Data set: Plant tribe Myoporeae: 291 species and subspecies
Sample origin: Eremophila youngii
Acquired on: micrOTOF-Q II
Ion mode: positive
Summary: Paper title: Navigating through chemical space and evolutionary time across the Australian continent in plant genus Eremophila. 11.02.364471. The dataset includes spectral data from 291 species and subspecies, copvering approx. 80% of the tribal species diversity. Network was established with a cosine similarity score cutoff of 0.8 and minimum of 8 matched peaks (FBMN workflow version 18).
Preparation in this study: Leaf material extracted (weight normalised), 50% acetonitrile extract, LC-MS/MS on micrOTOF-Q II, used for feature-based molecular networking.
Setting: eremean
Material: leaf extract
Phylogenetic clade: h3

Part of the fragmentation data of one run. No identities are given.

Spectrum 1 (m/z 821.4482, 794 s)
113.095; 2666
175.149; 1010
201.127; 2115
202.133; 454
203.147; 1044
205.156; 760
231.148; 431
237.182; 556
241.204; 443
243.196; 318
245.152; 607
247.142; 567
251.167; 732
255.158; 817
281.167; 386
297.174; 6108
298.179; 1163
305.208; 312
309.169; 2795
309.214; 1072
310.171; 1055
315.192; 3403
316.189; 862
323.184; 777
325.178; 448
332.041; 397
333.205; 2871
334.229; 397
357.203; 1708
375.216; 10000
376.223; 2751
377.223; 556
393.230; 6338
394.227; 947
395.233; 369
652.048; 465

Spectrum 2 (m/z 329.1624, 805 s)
79.052; 870
93.068; 3489
94.076; 925
107.084; 3923
117.066; 558
119.084; 546
135.118; 1862
145.029; 2876
177.054; 10000
178.059; 992
195.070; 992

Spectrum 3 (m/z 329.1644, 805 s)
67.055; 520
79.053; 1152
81.074; 520
93.068; 5352
107.087; 2915
109.105; 540
117.033; 775
117.068; 673
135.117; 2069
137.057; 1121
145.027; 4751
146.032; 551
177.056; 10000
178.061; 1080
187.081; 561
195.068; 591

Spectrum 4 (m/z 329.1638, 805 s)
67.054; 551
79.055; 894
91.055; 560
93.071; 3469
107.085; 2412
108.092; 443
109.095; 759
133.105; 1102
135.116; 2277
137.061; 587
145.029; 3423
149.076; 777
177.054; 10000
178.060; 1743
195.063; 912
196.065; 922
251.155; 443

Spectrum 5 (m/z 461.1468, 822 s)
105.034; 1222
137.060; 6304
138.067; 611
161.059; 1635
165.051; 730
215.071; 1555
247.173; 516
257.061; 754
261.092; 1516
264.097; 389
278.128; 389
279.105; 1444
289.086; 3865
290.089; 1564
295.094; 682
306.088; 1071
307.023; 492
307.096; 10000
308.100; 1984
309.120; 460
321.114; 7422
322.115; 1849
339.124; 1992
340.129; 571

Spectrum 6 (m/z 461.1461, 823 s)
99.063; 393
105.032; 1467
123.040; 334
137.061; 4692
138.067; 557
143.067; 374
161.062; 1658
161.127; 341
162.065; 544
165.058; 629
179.066; 347
203.096; 439
215.067; 1467
257.058; 1016
258.062; 537
261.094; 1697
262.099; 374
265.092; 393
274.071; 419
275.075; 583
279.104; 596
289.088; 2996
290.090; 1665
293.105; 485
295.094; 609
297.115; 518
304.086; 341
306.089; 642
307.096; 10000
308.104; 2117
309.110; 426
309.168; 459
321.115; 8301
322.113; 1475
339.124; 2412
340.134; 1009

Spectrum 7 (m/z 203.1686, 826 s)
67.054; 3337
69.068; 1306
77.045; 528
79.054; 2415
81.069; 4382
82.075; 563
83.085; 510
91.055; 4456
92.056; 599
93.069; 3049
95.085; 6421
96.088; 876
103.053; 438
104.070; 456
105.071; 10000
106.072; 796
107.085; 3345
109.101; 4033
117.068; 912
118.078; 465
119.085; 9731
120.095; 984
121.101; 1637
123.117; 1672
131.087; 474
132.091; 1011
133.102; 2700
135.120; 635
145.103; 1556
147.118; 5020
148.120; 993
159.118; 671
161.133; 1270
173.138; 644

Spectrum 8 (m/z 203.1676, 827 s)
67.054; 2598
69.071; 806
77.040; 887
79.054; 2100
81.070; 3889
83.083; 549
91.054; 4194
92.058; 652
93.071; 2979
95.086; 6895
96.091; 381
103.053; 257
104.059; 246
105.070; 8135
106.075; 823
107.086; 2050
108.079; 267
109.102; 3713
110.101; 299
117.069; 406
119.085; 10000
120.090; 1180
121.101; 2206
123.117; 1838
131.086; 641
133.102; 2939
134.108; 324
135.112; 549
143.079; 253
145.102; 1140
147.116; 5171
148.123; 887
159.119; 310
160.126; 527
161.133; 538
173.139; 349

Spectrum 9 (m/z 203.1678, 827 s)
65.039; 339
67.054; 2944
69.070; 1266
77.039; 712
79.054; 1746
81.070; 3760
91.055; 4417
92.058; 370
93.070; 3184
95.086; 4966
96.089; 395
103.053; 308
105.070; 7993
106.073; 1045
107.086; 1636
109.101; 4116
110.102; 223
117.069; 692
118.072; 244
119.085; 10000
120.091; 826
121.101; 2216
123.116; 1477
131.085; 752
133.102; 2495
134.103; 318
135.119; 376
145.102; 1278
147.117; 4524
148.120; 673
159.116; 215
160.124; 434
161.132; 609
173.134; 396

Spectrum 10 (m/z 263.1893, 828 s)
67.054; 770
69.069; 659
79.056; 362
81.070; 1876
91.056; 1594
93.071; 1036
95.085; 4297
96.092; 775
105.070; 3857
107.089; 1359
109.101; 5195
110.108; 483
117.071; 287
119.085; 3511
120.088; 498
121.100; 2203
123.116; 2369
125.121; 317
131.092; 297
133.103; 2234
134.104; 277
135.118; 277
145.100; 629
147.117; 10000
148.121; 1102
149.136; 538
159.114; 251
160.129; 357
161.136; 2198
173.098; 251
174.150; 251
188.156; 327
203.179; 6504
203.254; 619
204.182; 1237
221.199; 503

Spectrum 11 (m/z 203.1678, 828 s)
67.055; 2886
69.071; 793
77.039; 667
79.054; 1664
81.069; 3850
82.073; 258
91.055; 4297
92.059; 364
93.071; 2729
95.086; 5845
96.092; 305
103.057; 233
105.071; 8228
106.073; 997
107.086; 2234
108.091; 265
109.102; 4094
110.104; 242
117.070; 665
119.086; 10000
120.091; 708
121.102; 2045
123.117; 1663
131.086; 854
132.093; 294
133.102; 2499
134.104; 309
135.116; 629
145.101; 1191
146.105; 275
147.117; 4250
148.121; 595
159.118; 272
160.125; 524
161.133; 800
173.133; 257

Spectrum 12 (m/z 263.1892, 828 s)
67.055; 799
69.069; 718
79.054; 562
81.069; 1666
83.085; 273
91.056; 2102
93.069; 1185
95.086; 5459
96.091; 322
97.100; 280
105.070; 4504
106.073; 367
107.086; 1910
109.102; 4817
110.106; 289
119.086; 2866
120.092; 351
121.101; 1692
122.108; 270
123.118; 2874
124.120; 379
133.101; 2715
134.106; 349
135.117; 547
145.100; 652
147.117; 10000
148.122; 1256
149.131; 450
160.127; 315
161.134; 1951
162.134; 384
175.151; 258
203.181; 7144
204.183; 744
221.188; 590
221.221; 287

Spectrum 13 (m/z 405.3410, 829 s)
81.069; 2708
83.083; 764
95.086; 3857
107.084; 2374
109.100; 3167
119.085; 1880
121.099; 2554
123.119; 4136
131.082; 828
133.101; 2338
135.118; 2329
137.132; 782
145.103; 1439
147.117; 4839
149.132; 2383
159.119; 1313
161.135; 2140
173.132; 1151
175.148; 1934
177.162; 1016
185.129; 1088
189.166; 1843
201.161; 2751
203.180; 10000
215.185; 1124
227.173; 863
229.196; 2734
241.206; 1421
243.217; 1079
253.196; 971
255.206; 1798
269.231; 998
297.261; 2949
349.285; 836
350.306; 935
363.323; 863

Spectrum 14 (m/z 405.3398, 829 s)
81.070; 2093
93.071; 1781
95.086; 5204
105.070; 1328
107.086; 2500
109.101; 5767
119.089; 1273
121.100; 5072
122.106; 1133
123.117; 7462
133.100; 4416
135.115; 3086
137.133; 1164
145.105; 1305
147.117; 7118
149.132; 3142
159.119; 1586
161.133; 3414
173.130; 1469
175.151; 1328
177.164; 1953
187.150; 2016
189.165; 2039
201.164; 3414
203.180; 10000
204.181; 1586
213.175; 1117
215.182; 1242
229.195; 4244
241.192; 1578
253.191; 1930
255.218; 1578
283.241; 1125
295.242; 1180
297.258; 3047
298.260; 1242

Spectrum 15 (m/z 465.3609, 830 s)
93.071; 1167
95.086; 3186
107.085; 1997
109.103; 3843
119.085; 1467
121.104; 1539
123.117; 7676
133.101; 2778
135.119; 2986
147.117; 5791
148.122; 1375
149.133; 1954
159.118; 1052
161.134; 2448
173.133; 1353
175.150; 2656
177.162; 1102
187.147; 1525
189.163; 2499
201.168; 2734
202.163; 1016
203.179; 10000
204.181; 2355
215.179; 1804
217.163; 1345
217.194; 1074
219.175; 1074
229.196; 2942
231.210; 1031
253.195; 1145
255.213; 988
297.262; 1238
405.352; 8677
406.358; 2957
423.359; 3608
424.368; 1160

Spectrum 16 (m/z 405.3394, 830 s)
81.069; 2861
93.070; 1761
95.086; 4230
105.070; 1450
107.087; 2309
109.102; 6822
119.086; 1489
121.103; 4080
123.117; 6947
131.084; 1135
133.103; 3083
135.117; 3150
137.134; 991
145.099; 1212
147.118; 7344
149.132; 2940
159.117; 1705
161.133; 2298
163.149; 1904
173.136; 1434
175.147; 2629
177.164; 1739
187.148; 1085
189.163; 3112
199.144; 1118
201.166; 4635
203.180; 10000
204.186; 2087
215.179; 1611
227.180; 1118
229.197; 3840
241.199; 1501
255.210; 2768
283.240; 1018
297.257; 3533
309.258; 1202

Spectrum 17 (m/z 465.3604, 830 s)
81.071; 1200
95.086; 2136
105.070; 1172
107.086; 1691
109.101; 3459
119.088; 1136
121.102; 1622
123.118; 7266
133.101; 2413
135.118; 2773
147.117; 3887
149.131; 1864
159.116; 1146
161.133; 2710
163.149; 709
173.135; 714
175.149; 2386
177.166; 895
187.147; 927
189.169; 1118
201.165; 3059
203.181; 10000
204.183; 1427
215.180; 1527
219.181; 836
229.195; 1395
231.215; 995
243.206; 741
281.227; 741
285.259; 782
297.258; 1100
405.351; 8979
406.354; 2747
423.363; 3423
424.365; 1505
465.363; 1791

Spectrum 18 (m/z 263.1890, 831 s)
67.054; 1074
69.069; 868
79.054; 486
81.070; 1915
83.085; 343
91.054; 1941
93.070; 1239
95.086; 6304
96.090; 556
105.070; 4744
106.074; 383
107.085; 1953
109.102; 5342
110.105; 600
119.086; 3389
120.090; 226
121.101; 1990
123.116; 3269
124.120; 374
133.101; 2664
134.104; 395
135.115; 474
145.102; 248
147.117; 10000
148.121; 1289
149.133; 509
159.116; 319
160.124; 289
161.133; 1957
162.138; 371
175.148; 408
203.180; 7993
204.182; 1333
221.188; 474

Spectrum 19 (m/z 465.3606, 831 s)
81.069; 1846
95.085; 1837
105.068; 1116
107.086; 1421
109.101; 2839
119.084; 1187
121.102; 1508
123.117; 8389
133.100; 1879
135.116; 4385
147.115; 3499
149.137; 1504
159.117; 890
161.133; 1863
163.148; 721
173.135; 1133
175.150; 2876
177.162; 939
187.148; 1047
189.165; 1533
201.165; 2966
203.179; 10000
204.182; 1833
215.180; 1479
217.163; 779
229.193; 2554
231.207; 977
243.219; 750
255.207; 869
281.218; 729
283.249; 816
297.253; 882
405.349; 6729
406.350; 2460
423.362; 3621
424.367; 931

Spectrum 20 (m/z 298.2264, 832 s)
67.056; 740
69.071; 397
79.055; 421
81.070; 1620
83.085; 596
91.056; 1614
93.071; 1396
95.087; 3884
96.089; 331
105.070; 3511
107.084; 2017
108.093; 361
109.102; 4900
119.085; 4883
120.089; 686
121.114; 771
122.102; 488
123.119; 2678
133.101; 2017
134.108; 301
135.116; 548
147.118; 10000
148.119; 2053
161.136; 1277
162.129; 343
175.156; 355
203.181; 8013
204.182; 1126
205.194; 464
221.192; 590

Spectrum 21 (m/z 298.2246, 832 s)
67.054; 374
69.066; 301
79.052; 328
81.068; 1508
83.083; 251
91.054; 948
92.056; 364
93.068; 588
95.086; 2369
96.093; 287
105.070; 2383
107.087; 1385
109.101; 3662
110.105; 287
119.086; 4502
121.102; 843
122.109; 305
123.116; 2114
125.090; 269
133.102; 1973
135.120; 474
147.118; 10000
148.120; 1339
159.117; 228
161.135; 829
175.150; 346
176.164; 232
189.166; 278
203.180; 6562
204.184; 784
221.186; 310

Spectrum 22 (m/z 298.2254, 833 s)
67.055; 399
81.072; 822
91.053; 1299
93.069; 1305
95.084; 2961
96.090; 356
105.070; 3142
107.085; 1528
109.102; 5190
110.101; 465
119.086; 3904
120.088; 586
121.105; 1088
123.114; 2006
124.123; 356
133.102; 2302
134.104; 393
135.117; 496
145.106; 399
147.116; 10000
148.120; 1033
161.131; 1970
162.165; 320
175.142; 393
203.180; 8477
204.184; 1565
221.191; 423
221.220; 665
253.155; 393

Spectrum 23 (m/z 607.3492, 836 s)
135.119; 1998
151.074; 961
203.130; 534
217.120; 673
219.174; 10000
220.172; 1987
233.117; 6069
234.130; 620
235.222; 705
251.121; 972
355.224; 1315
356.231; 534
357.272; 577
373.232; 1100
404.270; 587
573.341; 641
589.341; 609

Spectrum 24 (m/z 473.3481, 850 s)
217.164; 643
251.181; 673
265.230; 535
273.894; 525
401.311; 624
419.334; 1298
422.295; 495
437.340; 10000
437.487; 485
438.344; 4021
439.352; 574

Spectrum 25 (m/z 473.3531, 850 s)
147.117; 335
217.163; 834
419.329; 1251
437.345; 10000
438.342; 3596
439.340; 356

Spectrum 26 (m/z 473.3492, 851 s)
149.136; 248
187.144; 282
189.159; 222
213.159; 269
217.163; 641
229.240; 218
323.241; 218
419.332; 1158
420.344; 414
437.342; 10000
438.343; 3184
439.344; 359

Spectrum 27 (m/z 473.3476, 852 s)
107.085; 264
123.082; 290
149.132; 438
155.130; 295
217.155; 612
218.172; 290
233.191; 311
234.206; 295
377.393; 306
419.226; 316
419.332; 1271
437.344; 10000
438.343; 3247
439.337; 806
439.390; 443

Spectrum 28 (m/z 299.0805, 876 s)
160.154; 1759
203.175; 2654
256.077; 3365
284.066; 10000
285.070; 3302

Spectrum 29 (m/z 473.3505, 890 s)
207.069; 568
419.321; 1555
437.345; 10000
438.343; 4023
438.503; 503

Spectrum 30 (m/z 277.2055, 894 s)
67.053; 1616
69.069; 872
77.040; 1626
79.053; 3206
81.070; 1989
83.086; 663
91.055; 2043
93.069; 10000
94.074; 663
94.094; 681
95.086; 1135
105.072; 1290
105.119; 518
107.085; 2625
109.100; 1426
119.081; 536
121.101; 2007
133.101; 618
135.115; 2225
137.092; 454
147.116; 554
151.101; 599
203.195; 454

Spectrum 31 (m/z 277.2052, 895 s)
67.054; 1821
69.070; 778
77.039; 1608
79.054; 5825
81.072; 2864
83.084; 1981
91.054; 1864
93.069; 10000
94.074; 841
95.049; 639
95.088; 1970
105.064; 820
107.086; 2961
109.099; 1108
113.073; 649
121.102; 3206
123.081; 533
133.103; 1150
135.117; 1704
149.131; 586
159.108; 671
161.132; 586

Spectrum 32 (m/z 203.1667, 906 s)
65.036; 677
67.054; 4561
68.055; 494
69.070; 1975
77.038; 1453
79.054; 2817
80.058; 629
81.070; 5063
82.072; 735
91.055; 5762
93.071; 7212
94.077; 862
95.085; 4695
105.070; 10000
106.073; 1007
107.086; 4143
108.089; 610
109.103; 3428
117.068; 1007
119.086; 8550
119.126; 523
120.094; 745
121.104; 1433
123.120; 2188
133.104; 3291
134.109; 591
135.117; 1335
145.101; 1500
147.117; 4231
149.127; 591
159.117; 794
160.122; 794
161.129; 1636
174.144; 571
175.149; 600

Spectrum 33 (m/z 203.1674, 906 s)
65.041; 588
67.055; 5269
68.057; 618
69.069; 1992
77.037; 2600
79.054; 5049
81.069; 8105
91.054; 8594
92.055; 747
93.070; 8267
94.075; 1046
95.087; 4670
96.090; 518
105.071; 8794
106.075; 1066
107.089; 1674
109.101; 7368
110.110; 687
117.068; 1075
119.086; 10000
120.090; 1285
121.103; 2301
123.119; 3069
131.080; 648
133.103; 3247
134.107; 548
145.102; 1086
147.115; 3616
148.117; 488
149.130; 618
161.130; 1245

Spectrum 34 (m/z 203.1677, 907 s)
66.044; 495
67.054; 5073
68.057; 729
69.069; 1812
77.038; 2307
78.044; 432
79.054; 3064
81.069; 7192
82.075; 821
83.086; 913
91.055; 7554
93.070; 7256
95.085; 4741
103.055; 771
105.070; 10000
106.074; 1168
107.085; 3191
109.102; 7798
110.104; 481
117.070; 658
119.086; 8506
120.087; 970
121.102; 2102
123.116; 2612
130.077; 410
131.086; 927
132.096; 630
133.101; 3518
134.105; 439
135.123; 821
145.100; 963
147.118; 5479
159.117; 793
160.073; 403
160.160; 361
161.134; 701

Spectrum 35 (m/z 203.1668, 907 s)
65.040; 525
67.054; 4705
69.070; 1962
77.038; 2642
79.054; 3706
81.070; 6489
82.072; 385
91.055; 7334
92.060; 530
93.070; 7607
94.072; 468
95.086; 7461
96.087; 429
97.101; 689
104.060; 385
105.070; 10000
106.073; 656
107.086; 3606
108.090; 414
109.101; 7236
110.105; 959
115.073; 337
117.069; 1007
118.076; 424
119.086; 8145
120.090; 1215
121.104; 1624
123.116; 2395
124.119; 342
133.102; 2454
145.102; 1152
146.107; 395
147.117; 3281
148.120; 453
159.117; 342
173.131; 530

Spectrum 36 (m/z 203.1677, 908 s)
65.039; 595
67.055; 4409
69.070; 2471
77.038; 2113
79.054; 3853
81.070; 5942
82.075; 329
83.085; 424
91.055; 7095
92.057; 1024
93.070; 6553
94.073; 774
95.061; 291
95.086; 5054
96.090; 674
103.055; 283
105.070; 10000
106.072; 923
107.085; 3223
109.101; 9180
110.106; 358
117.073; 890
119.086; 8833
120.089; 1152
121.103; 1564
123.117; 2720
131.086; 886
133.099; 2783
135.117; 354
145.105; 549
147.117; 2666
148.119; 403
160.125; 445
161.136; 815
173.131; 358
175.151; 329

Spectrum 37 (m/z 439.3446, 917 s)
81.067; 980
95.086; 1877
105.069; 1042
107.085; 1716
109.102; 4905
119.088; 1105
121.100; 1877
123.117; 6152
131.084; 1519
133.101; 2435
135.119; 3279
145.103; 1231
147.116; 2013
149.133; 1114
159.120; 1752
171.114; 1312
173.135; 1554
177.163; 1141
187.146; 1024
189.166; 1213
201.166; 2399
203.181; 10000
204.184; 1689
215.180; 4790
216.185; 1312
217.188; 1105
219.176; 1896
221.190; 898
227.178; 1896
233.188; 2310
237.183; 3774
403.339; 3020
421.350; 4797
422.347; 1276
422.385; 1321
439.351; 1931

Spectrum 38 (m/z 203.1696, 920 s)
67.055; 2029
69.070; 1395
77.040; 754
78.045; 417
79.054; 1548
81.070; 4050
91.056; 2686
93.070; 3425
95.086; 4612
96.090; 497
105.071; 10000
106.074; 441
107.086; 3152
109.102; 2942
117.068; 930
119.086; 7769
120.088; 826
121.102; 2350
123.117; 1404
130.084; 465
131.088; 602
133.101; 2966
145.102; 1797
146.107; 585
147.118; 3953
159.117; 714
161.134; 1644
174.129; 401

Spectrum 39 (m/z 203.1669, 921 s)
65.038; 656
67.053; 2898
69.069; 2283
77.038; 790
78.003; 427
79.053; 3057
81.069; 4976
83.109; 403
91.054; 4993
93.072; 3000
94.076; 403
95.086; 4021
96.091; 450
103.067; 545
105.070; 10000
106.074; 1122
107.085; 3950
109.103; 2954
117.074; 569
119.087; 5835
120.087; 458
121.099; 1611
123.117; 1066
124.117; 411
131.088; 545
133.101; 2629
134.106; 474
135.118; 711
145.103; 1793
147.117; 5894
159.117; 656
161.135; 1224
173.154; 466

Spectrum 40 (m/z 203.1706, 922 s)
65.037; 388
67.055; 2062
69.031; 428
69.070; 1617
77.036; 840
79.054; 2942
81.070; 4678
91.055; 5947
93.070; 3538
95.087; 5220
96.091; 436
105.070; 10000
106.070; 619
107.087; 3228
109.102; 3481
115.049; 404
117.075; 563
119.086; 7690
120.088; 1245
121.103; 1855
123.119; 1721
133.102; 2600
134.104; 856
135.116; 880
145.100; 1490
147.117; 4624
148.118; 920
160.124; 698
161.133; 1903
175.151; 611
